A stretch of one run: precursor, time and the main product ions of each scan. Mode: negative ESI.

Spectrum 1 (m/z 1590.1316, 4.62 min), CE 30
strong (>30%): 304.256 887.565
medium (5-30%): 143.389 155.651 159.652 200.231 283.265 593.948 617.374 712.810

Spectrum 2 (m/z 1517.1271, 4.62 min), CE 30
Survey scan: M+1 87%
strong (>30%): 168.043 304.240 687.539
medium (5-30%): 78.958 191.572 327.272 598.012 714.355 714.478 841.485

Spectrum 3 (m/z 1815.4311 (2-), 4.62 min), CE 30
strong (>30%): 687.545 688.550
medium (5-30%): 78.958 168.042 304.236 687.668 711.274
weak (<5%): 316.833 3594.263 3622.093

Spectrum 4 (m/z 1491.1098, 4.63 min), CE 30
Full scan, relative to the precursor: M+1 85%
strong (>30%): 78.958 168.042 304.249 687.542
medium (5-30%): 168.167 251.202 255.235 281.883 712.540 841.589

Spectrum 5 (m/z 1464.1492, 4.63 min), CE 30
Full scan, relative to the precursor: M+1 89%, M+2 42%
strong (>30%): 687.545
medium (5-30%): 78.958 168.042

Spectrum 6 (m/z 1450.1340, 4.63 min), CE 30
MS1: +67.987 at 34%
strong (>30%): 687.545
medium (5-30%): 78.958 168.042 304.255
weak (<5%): 247.189 357.332 435.823

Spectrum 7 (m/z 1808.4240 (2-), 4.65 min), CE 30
strong (>30%): 78.958 687.544 688.545
medium (5-30%): 168.042 179.856 304.230 514.868 1956.383 2397.436 2488.716

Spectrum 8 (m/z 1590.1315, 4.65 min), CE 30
strong (>30%): 304.228 887.562
medium (5-30%): 121.348 160.016 185.581 241.011 283.264 304.269 305.250 1314.417

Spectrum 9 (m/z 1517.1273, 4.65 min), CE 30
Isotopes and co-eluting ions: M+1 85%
strong (>30%): 304.261 687.539
medium (5-30%): 78.958 161.387 168.042 223.409 897.697

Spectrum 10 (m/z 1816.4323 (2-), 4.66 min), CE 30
strong (>30%): 304.234 687.544
medium (5-30%): 78.958 92.482 127.670 143.485 168.042 688.546 714.425 814.903

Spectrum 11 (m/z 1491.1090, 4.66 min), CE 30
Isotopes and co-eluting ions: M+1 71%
strong (>30%): 78.958 304.246 687.542
medium (5-30%): 99.857 171.956 348.122 481.020 652.676 711.227 851.320

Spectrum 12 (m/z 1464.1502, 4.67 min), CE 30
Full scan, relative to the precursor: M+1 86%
strong (>30%): 168.042 687.544
medium (5-30%): 78.958 304.243
weak (<5%): 606.563 712.649 712.778

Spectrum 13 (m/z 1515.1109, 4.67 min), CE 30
strong (>30%): 152.995 283.264 304.252 725.515 812.549
medium (5-30%): 78.958 199.425 305.250 419.257 1089.512

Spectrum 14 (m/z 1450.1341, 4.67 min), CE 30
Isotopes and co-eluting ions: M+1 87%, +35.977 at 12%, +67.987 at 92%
strong (>30%): 687.546
medium (5-30%): 78.958 102.992 154.955 168.042 194.144 304.227 304.266 639.882

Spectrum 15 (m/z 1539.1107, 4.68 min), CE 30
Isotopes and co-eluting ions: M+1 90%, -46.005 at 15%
strong (>30%): 152.995 283.264
medium (5-30%): 204.271 304.238 419.253 711.252 749.511 836.552 1463.740 1516.494

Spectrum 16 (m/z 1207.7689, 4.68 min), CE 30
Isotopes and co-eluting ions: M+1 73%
strong (>30%): 87.008 290.088 304.234 1207.761
medium (5-30%): 250.300 304.270 327.693 358.117 1167.852

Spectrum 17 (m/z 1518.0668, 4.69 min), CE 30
strong (>30%): 78.958 283.264 304.257 419.257 725.516 812.543
medium (5-30%): 152.996 305.249 713.283 739.371

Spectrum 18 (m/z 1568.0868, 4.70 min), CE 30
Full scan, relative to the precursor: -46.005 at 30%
strong (>30%): 152.995 283.264 304.248
medium (5-30%): 72.325 73.536 133.763 210.780 317.150 552.832 1069.107

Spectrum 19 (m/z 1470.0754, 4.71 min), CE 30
strong (>30%): 227.202 255.232 304.249 690.510
medium (5-30%): 97.091 119.879 587.684 640.479 711.248 752.012

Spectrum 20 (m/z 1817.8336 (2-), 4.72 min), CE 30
strong (>30%): 227.202 255.234 283.264 304.255 690.507
medium (5-30%): 152.995 305.249 725.519 826.554 3151.538

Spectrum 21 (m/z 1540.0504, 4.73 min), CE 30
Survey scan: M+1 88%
strong (>30%): 78.958 152.995 283.265 834.525
medium (5-30%): 192.988 227.200 304.263 305.249 711.199 924.732

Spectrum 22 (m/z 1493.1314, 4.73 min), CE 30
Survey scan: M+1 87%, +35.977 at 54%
strong (>30%): 78.958 168.043 304.238 713.560
medium (5-30%): 227.201 255.234 714.405 904.173 1172.987

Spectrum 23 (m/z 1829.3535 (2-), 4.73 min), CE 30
strong (>30%): 78.958 227.201 255.232 283.266 304.263
medium (5-30%): 152.995 305.248 419.254 690.510 713.559

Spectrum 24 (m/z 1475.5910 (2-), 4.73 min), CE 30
strong (>30%): 78.958 152.995 227.201 255.233 283.264 304.234 305.248 713.561
medium (5-30%): 168.041 690.507

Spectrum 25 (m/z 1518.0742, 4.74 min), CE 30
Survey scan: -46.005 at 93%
strong (>30%): 152.996 283.265 304.240 305.250
medium (5-30%): 78.958 405.286 419.259 712.948 725.514 812.544

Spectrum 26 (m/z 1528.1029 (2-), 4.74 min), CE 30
strong (>30%): 283.264 304.259 305.250 712.395 725.508 2435.150
medium (5-30%): 523.485 543.121 684.441 940.704

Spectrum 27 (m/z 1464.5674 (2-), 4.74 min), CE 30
strong (>30%): 152.994 227.201 255.233 283.264 304.244 305.248 690.506
medium (5-30%): 419.255 691.504 826.562

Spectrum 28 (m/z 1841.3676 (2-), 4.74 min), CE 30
strong (>30%): 78.958 152.995 165.240 168.043 255.234 283.264 304.265 419.258 711.358 713.553

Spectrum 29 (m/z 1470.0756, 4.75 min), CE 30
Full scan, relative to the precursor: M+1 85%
strong (>30%): 227.202 255.233 690.510
medium (5-30%): 255.205 304.265
weak (<5%): 169.934 415.207 415.306 570.645 935.044

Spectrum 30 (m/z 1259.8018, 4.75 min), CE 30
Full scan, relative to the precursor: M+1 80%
strong (>30%): 87.008 290.087 304.223 304.264 1259.794
medium (5-30%): 73.091 124.843 711.208 748.341 771.181

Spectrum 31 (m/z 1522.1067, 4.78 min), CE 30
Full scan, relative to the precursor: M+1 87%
strong (>30%): 253.217 255.234 281.249 304.255 716.523
medium (5-30%): 227.202 288.160 713.808 721.629 844.119

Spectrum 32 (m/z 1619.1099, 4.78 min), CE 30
strong (>30%): 283.265 304.257 887.564
medium (5-30%): 152.995 252.182 305.249 516.143 711.253

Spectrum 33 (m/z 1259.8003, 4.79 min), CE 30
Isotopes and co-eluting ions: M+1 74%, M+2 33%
strong (>30%): 87.007 290.088 304.257 1259.810
medium (5-30%): 95.873 113.023 646.020 714.024 867.002

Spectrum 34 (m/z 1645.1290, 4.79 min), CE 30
strong (>30%): 304.241
medium (5-30%): 80.245 112.373 352.779 431.580 476.886 714.421 914.586 915.673 937.693

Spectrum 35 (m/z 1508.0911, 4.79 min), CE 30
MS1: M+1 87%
strong (>30%): 253.218 255.233 281.248 304.253 711.220 716.527
medium (5-30%): 105.989 120.273 227.200 291.096

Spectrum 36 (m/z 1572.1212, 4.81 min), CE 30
strong (>30%): 255.233 303.233 304.240 716.519 766.534
medium (5-30%): 227.201 253.217 281.249 714.192 1278.686

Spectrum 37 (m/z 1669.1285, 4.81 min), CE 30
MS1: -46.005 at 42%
strong (>30%): 241.013 283.265 304.233 305.249 887.564 888.571
medium (5-30%): 180.865 427.954 573.860 1325.924

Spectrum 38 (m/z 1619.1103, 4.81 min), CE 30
strong (>30%): 304.230 304.269 712.908 887.562
medium (5-30%): 236.333 259.612 283.262 311.104 683.899 1078.159

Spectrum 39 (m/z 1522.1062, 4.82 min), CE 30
strong (>30%): 253.218 255.233 304.239 716.517
medium (5-30%): 108.539 213.246 244.368 622.471 1337.957 1512.526

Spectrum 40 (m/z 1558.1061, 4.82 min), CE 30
strong (>30%): 255.233 304.232 711.323
medium (5-30%): 104.918 124.694 125.021 135.764 150.717 407.876 830.307

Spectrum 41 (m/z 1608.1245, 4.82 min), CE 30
strong (>30%): 255.232 303.232 304.240 711.257
medium (5-30%): 151.850 157.860 203.486 639.770 766.537 889.154

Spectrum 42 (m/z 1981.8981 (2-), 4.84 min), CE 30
strong (>30%): 78.958 255.234 283.264 303.233 304.258 331.263 766.539
medium (5-30%): 152.995 714.641 722.336

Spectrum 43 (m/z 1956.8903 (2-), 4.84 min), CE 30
strong (>30%): 152.995 255.232 283.263 303.233 304.232
medium (5-30%): 296.901 419.253 751.540 855.460 1157.531

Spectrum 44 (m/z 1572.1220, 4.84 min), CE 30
strong (>30%): 253.217 255.233 303.233 716.526 766.539
medium (5-30%): 304.226 304.267 547.514 714.237
weak (<5%): 881.459

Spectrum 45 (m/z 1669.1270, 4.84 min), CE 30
strong (>30%): 304.234 305.249 887.554
medium (5-30%): 71.021 94.295 208.696 347.306 374.243 429.989 448.030

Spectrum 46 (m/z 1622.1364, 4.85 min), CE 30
strong (>30%): 255.233 303.233 766.540
medium (5-30%): 78.958 283.265 304.242 480.310
weak (<5%): 152.995 713.904 840.572

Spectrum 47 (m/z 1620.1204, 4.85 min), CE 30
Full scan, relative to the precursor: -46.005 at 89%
strong (>30%): 78.958 152.995 283.264 304.254 751.524 838.560
medium (5-30%): 331.266 419.259 713.235 722.601

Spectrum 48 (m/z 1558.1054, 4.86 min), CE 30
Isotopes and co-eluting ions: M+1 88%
strong (>30%): 304.249 711.300
medium (5-30%): 120.875 125.690 153.529 160.489 182.920 255.232 303.233 367.126

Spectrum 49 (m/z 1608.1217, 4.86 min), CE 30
strong (>30%): 255.233 303.233 304.263 713.612 766.540
medium (5-30%): 198.172 220.597 323.966 492.384 713.737

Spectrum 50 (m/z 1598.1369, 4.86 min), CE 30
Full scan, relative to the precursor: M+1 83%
strong (>30%): 281.249 304.235 304.273 714.172
medium (5-30%): 253.217 285.821 303.235 307.433 414.366 789.265

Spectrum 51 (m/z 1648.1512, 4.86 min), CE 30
strong (>30%): 304.239 711.327
medium (5-30%): 76.593 79.198 88.574 275.441

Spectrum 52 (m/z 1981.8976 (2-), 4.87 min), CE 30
strong (>30%): 303.234 304.231
medium (5-30%): 88.858 94.155 109.555 113.132 138.668 283.263 2327.765

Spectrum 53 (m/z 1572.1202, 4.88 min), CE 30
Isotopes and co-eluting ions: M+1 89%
strong (>30%): 253.218 255.233 303.232 304.257 716.526 766.539
medium (5-30%): 187.433 334.775 711.363 1391.794

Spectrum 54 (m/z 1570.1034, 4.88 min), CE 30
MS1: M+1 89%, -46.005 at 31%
strong (>30%): 283.265 304.261 838.560
medium (5-30%): 132.214 152.996 172.089 524.825 640.408 712.926 1258.913

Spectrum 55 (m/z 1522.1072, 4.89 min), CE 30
strong (>30%): 253.217 304.245
medium (5-30%): 90.170 93.085 177.036 255.233 276.530 464.649 713.113 717.534

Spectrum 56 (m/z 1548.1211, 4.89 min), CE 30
strong (>30%): 253.217 255.232 304.252 716.519 742.538
medium (5-30%): 281.249 345.562 517.236 581.194 711.275

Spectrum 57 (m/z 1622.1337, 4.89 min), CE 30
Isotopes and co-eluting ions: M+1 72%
strong (>30%): 304.249
medium (5-30%): 115.274 148.889 164.850 316.013 396.254 484.160 713.900 1069.197 1484.676

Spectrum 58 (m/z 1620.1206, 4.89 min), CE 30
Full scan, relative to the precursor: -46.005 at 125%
strong (>30%): 304.236
medium (5-30%): 81.933 90.512 152.995 242.651 242.875 572.199 713.620 751.530 1051.006

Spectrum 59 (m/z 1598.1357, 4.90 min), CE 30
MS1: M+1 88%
strong (>30%): 253.217 255.233 281.248 303.234 304.228 304.270 742.543 792.560
medium (5-30%): 279.236 766.522

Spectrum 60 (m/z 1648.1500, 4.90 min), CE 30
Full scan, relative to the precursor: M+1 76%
strong (>30%): 304.251
medium (5-30%): 134.008 149.441 234.139 281.248 283.265 303.234 340.102 709.311 714.295

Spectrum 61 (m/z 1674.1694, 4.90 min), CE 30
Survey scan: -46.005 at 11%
strong (>30%): 281.249 303.232 792.557 793.558
medium (5-30%): 70.649 282.253 304.261 346.642 1103.862 1423.445

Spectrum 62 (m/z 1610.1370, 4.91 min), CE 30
strong (>30%): 304.255
medium (5-30%): 83.851 102.392 115.534 344.565 546.796 616.049

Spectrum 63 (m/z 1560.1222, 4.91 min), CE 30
strong (>30%): 255.233 279.233 304.256
medium (5-30%): 78.660 130.622 263.595 357.718 365.365 742.529 849.390

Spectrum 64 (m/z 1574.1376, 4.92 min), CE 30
strong (>30%): 255.233 279.233 742.541
medium (5-30%): 253.218 281.248 304.234
weak (<5%): 222.086 309.930 349.275 1229.137

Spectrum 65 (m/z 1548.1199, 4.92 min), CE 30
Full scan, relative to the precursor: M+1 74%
strong (>30%): 253.218 255.233 279.233 283.265 304.232 713.069 716.522 742.537
medium (5-30%): 274.823 652.344

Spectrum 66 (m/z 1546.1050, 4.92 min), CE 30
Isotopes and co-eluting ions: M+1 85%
strong (>30%): 281.248 283.264 304.249 701.514
medium (5-30%): 78.958 152.995 419.257 505.137 714.669 788.545

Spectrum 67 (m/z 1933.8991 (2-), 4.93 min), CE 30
strong (>30%): 255.233 279.233 281.249 283.265 304.248 742.537
medium (5-30%): 78.958 152.995 2736.112 3821.534

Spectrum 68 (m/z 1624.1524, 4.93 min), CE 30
strong (>30%): 255.234 279.234 281.250 303.233 304.260 742.542 792.553
medium (5-30%): 476.425 555.697 714.602

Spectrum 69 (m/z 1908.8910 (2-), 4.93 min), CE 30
strong (>30%): 255.232 279.234 281.248 283.265 304.238
medium (5-30%): 152.995 711.302 742.540 2407.492 2890.155

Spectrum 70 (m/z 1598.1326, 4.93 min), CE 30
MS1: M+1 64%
strong (>30%): 137.954 283.265 304.227 304.266 334.306 548.325 612.063 712.686 713.646 1023.361

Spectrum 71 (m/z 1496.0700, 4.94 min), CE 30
strong (>30%): 255.233 303.233 304.233 738.506
medium (5-30%): 187.990 370.455 711.240

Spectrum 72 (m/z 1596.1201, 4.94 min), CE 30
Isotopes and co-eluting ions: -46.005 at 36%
strong (>30%): 152.995 283.264 304.257 419.258 701.510
medium (5-30%): 78.958 203.365 456.277 711.260 788.542

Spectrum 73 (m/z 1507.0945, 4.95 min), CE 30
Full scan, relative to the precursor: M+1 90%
strong (>30%): 269.249 749.538
medium (5-30%): 82.457 93.278 207.599 227.339 304.244 711.266 715.774 1275.486

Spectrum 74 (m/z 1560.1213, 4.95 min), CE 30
strong (>30%): 279.233 304.248 742.540
medium (5-30%): 111.881 255.233 339.168 411.331 476.349 492.950 711.287

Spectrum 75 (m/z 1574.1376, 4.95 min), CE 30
strong (>30%): 255.233 279.233 742.537
medium (5-30%): 253.218 281.248 304.262
weak (<5%): 151.747 355.910 713.049 1487.882

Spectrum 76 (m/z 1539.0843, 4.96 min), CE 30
strong (>30%): 283.265 304.255 701.514 788.539
medium (5-30%): 78.958 152.995 215.427 281.249 419.259 711.226

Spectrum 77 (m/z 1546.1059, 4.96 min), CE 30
strong (>30%): 78.958 152.995 281.249 283.264 419.256 701.513 788.546
medium (5-30%): 304.224 304.264 437.267

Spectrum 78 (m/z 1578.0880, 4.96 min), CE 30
strong (>30%): 283.264 304.239 701.511 788.544
medium (5-30%): 78.958 152.995 281.250 419.256 440.279 928.326

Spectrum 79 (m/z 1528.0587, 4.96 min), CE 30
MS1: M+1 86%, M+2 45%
strong (>30%): 283.265 304.259 712.585
medium (5-30%): 135.371 144.228 223.626 347.558 712.705 768.362 788.549

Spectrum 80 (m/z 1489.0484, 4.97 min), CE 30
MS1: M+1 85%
strong (>30%): 269.248 749.534
medium (5-30%): 110.965 304.266 563.113 711.224

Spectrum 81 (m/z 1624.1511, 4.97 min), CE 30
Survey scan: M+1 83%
strong (>30%): 304.237
medium (5-30%): 98.668 130.854 137.918 219.108 250.653 485.258 535.323 544.922

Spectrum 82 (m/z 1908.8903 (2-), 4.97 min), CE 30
strong (>30%): 304.238
medium (5-30%): 72.999 80.298 82.731 198.369 241.242 478.996 550.318 1231.729 2373.133

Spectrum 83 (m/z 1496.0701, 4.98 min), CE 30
strong (>30%): 255.233 303.232 304.240 738.510
medium (5-30%): 297.032 306.033 604.323 656.983 713.354 1412.810

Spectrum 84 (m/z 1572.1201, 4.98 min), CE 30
strong (>30%): 152.995 281.247 283.264 419.257 701.514 788.544
medium (5-30%): 78.958 304.231 437.264 711.330

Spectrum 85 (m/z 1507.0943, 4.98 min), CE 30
strong (>30%): 269.248 304.236 749.528
medium (5-30%): 78.813 151.476 312.425 387.361 547.592 713.622 1301.313

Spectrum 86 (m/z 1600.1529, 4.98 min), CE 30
strong (>30%): 279.234 281.249 304.231 712.911
medium (5-30%): 161.218 521.408 742.538 768.564 851.177 1328.026

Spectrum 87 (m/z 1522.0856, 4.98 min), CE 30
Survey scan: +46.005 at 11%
strong (>30%): 255.234 303.233 738.511
medium (5-30%): 304.267 357.219 358.556 566.522 666.639 712.989 1000.453

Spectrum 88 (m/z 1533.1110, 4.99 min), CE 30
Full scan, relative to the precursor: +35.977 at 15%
strong (>30%): 269.249 304.248 749.534
medium (5-30%): 135.570 212.247 270.253 503.275 750.537 913.111 1258.915

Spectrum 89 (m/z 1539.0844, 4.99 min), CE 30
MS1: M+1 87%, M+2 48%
strong (>30%): 152.995 283.264 304.252 701.513 788.547
medium (5-30%): 78.958 127.180 281.248 419.257 711.186

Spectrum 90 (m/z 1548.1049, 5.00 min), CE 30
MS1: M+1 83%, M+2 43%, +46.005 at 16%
strong (>30%): 281.249 303.234 304.247 764.528
medium (5-30%): 76.388 175.677 255.232 333.650 959.939 1428.000

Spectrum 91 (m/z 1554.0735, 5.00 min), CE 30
strong (>30%): 283.264 304.260 713.835
medium (5-30%): 76.831 134.224 150.702 176.459 228.971 320.877 440.771

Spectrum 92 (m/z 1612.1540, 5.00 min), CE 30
strong (>30%): 84.510 106.740 113.344 219.026 281.247 304.227 304.263 337.168

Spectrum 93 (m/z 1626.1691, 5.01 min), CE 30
strong (>30%): 279.233 281.249 304.243 768.552 769.554
medium (5-30%): 90.108 166.899 713.922 757.486 1407.083

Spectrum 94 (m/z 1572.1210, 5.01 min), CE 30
strong (>30%): 78.958 152.995 281.249 283.265 419.257 701.516 788.549
medium (5-30%): 304.229 304.267 437.270

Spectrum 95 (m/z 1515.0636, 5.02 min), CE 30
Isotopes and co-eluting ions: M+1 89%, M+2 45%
strong (>30%): 269.250 304.238 749.536
medium (5-30%): 79.752 268.552 292.927 304.274 405.045 532.511 711.257

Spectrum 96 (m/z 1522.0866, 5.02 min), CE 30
strong (>30%): 281.249 303.233 304.233 764.521
medium (5-30%): 85.882 140.901 171.420 219.789 276.440 712.850

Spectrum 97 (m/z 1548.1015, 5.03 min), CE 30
strong (>30%): 281.249 303.233 764.526
medium (5-30%): 140.011 304.241 713.026
weak (<5%): 78.958 283.810 478.289 578.446

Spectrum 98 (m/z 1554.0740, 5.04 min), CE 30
strong (>30%): 281.250 283.265 304.264 701.513
medium (5-30%): 78.958 152.995 419.257 437.270 788.545 1122.250

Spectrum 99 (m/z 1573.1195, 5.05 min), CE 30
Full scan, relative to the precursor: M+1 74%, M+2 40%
strong (>30%): 152.995 281.250 283.262 304.250
medium (5-30%): 153.436 246.667 303.233 491.453 712.862 906.454

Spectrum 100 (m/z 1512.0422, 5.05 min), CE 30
strong (>30%): 281.250 303.233 304.264 712.518 746.516
medium (5-30%): 146.565 213.863 564.713 758.817 1108.168

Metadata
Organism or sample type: Homo sapiens
Mass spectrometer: Thermo Q Exactive HF hybrid Orbitrap
Study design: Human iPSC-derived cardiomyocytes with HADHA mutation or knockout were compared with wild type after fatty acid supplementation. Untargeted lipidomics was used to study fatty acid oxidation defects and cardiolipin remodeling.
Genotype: HADHA mutant
Time: 12 days
Method: reversed phase C18, negative mode
Material: iPSC-derived cardiomyocytes
Treatment: fatty acid supplementation
Mass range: highmz
Data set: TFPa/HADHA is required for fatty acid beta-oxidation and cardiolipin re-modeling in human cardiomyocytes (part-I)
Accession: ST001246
